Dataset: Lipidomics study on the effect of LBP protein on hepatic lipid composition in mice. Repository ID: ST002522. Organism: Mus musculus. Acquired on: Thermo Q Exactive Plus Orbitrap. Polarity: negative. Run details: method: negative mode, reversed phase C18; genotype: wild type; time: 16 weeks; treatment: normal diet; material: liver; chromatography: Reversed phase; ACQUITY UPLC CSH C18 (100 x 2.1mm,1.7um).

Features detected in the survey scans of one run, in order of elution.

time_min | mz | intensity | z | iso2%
2.27 | 506.2859 | 1.4e5 | - | -
2.27 | 469.0182 | 1.1e5 | - | -
2.27 | 751.2627 | 7.1e4 | - | -
2.27 | 236.0133 | 6.5e4 | - | -
2.27 | 238.9169 | 6.4e4 | - | -
2.27 | 208.9517 | 5.5e4 | - | -
2.27 | 215.9857 | 5.2e4 | - | -
2.29 | 562.2518 | 1.1e5 | - | -
2.29 | 797.2605 | 9.4e4 | - | -
2.29 | 630.2389 | 8.5e4 | - | -
2.29 | 404.1020 | 8.3e4 | - | -
2.29 | 524.3316 | 6.4e4 | - | -
2.29 | 767.2265 | 6.0e4 | - | -
2.29 | 865.2471 | 6.0e4 | - | -
2.29 | 266.0742 | 5.5e4 | - | -
2.29 | 820.4038 | 4.7e4 | - | -
2.31 | 614.2656 | 3.1e5 | 1 | -
2.31 | 592.3588 | 2.6e5 | 1 | -
2.31 | 682.2534 | 1.4e5 | - | -
2.31 | 390.2657 | 1.2e5 | 1 | -
2.31 | 590.3041 | 9.7e4 | - | -
2.31 | 646.2049 | 6.6e4 | - | -
2.31 | 598.2406 | 5.8e4 | - | -
2.31 | 438.9154 | 5.3e4 | - | -
2.31 | 523.0861 | 5.2e4 | - | -
2.31 | 318.9048 | 4.5e4 | - | -
2.31 | 297.9835 | 4.1e4 | - | -
2.31 | 249.0179 | 4.1e4 | - | -
2.31 | 766.2169 | 4.0e4 | - | -
2.33 | 735.2920 | 2.3e5 | 1 | -
2.33 | 676.2355 | 1.4e5 | - | -
2.33 | 744.2229 | 1.0e5 | - | -
2.33 | 803.2775 | 9.0e4 | - | -
2.33 | 730.2775 | 5.3e4 | - | -
2.36 | 657.2752 | 9.1e4 | - | -
2.36 | 684.4049 | 5.3e4 | - | -
2.38 | 664.4160 | 2.5e5 | 1 | -
2.38 | 443.2986 | 9.9e4 | - | -
2.38 | 698.4209 | 8.9e4 | 1 | -
2.38 | 536.2505 | 5.6e4 | - | -
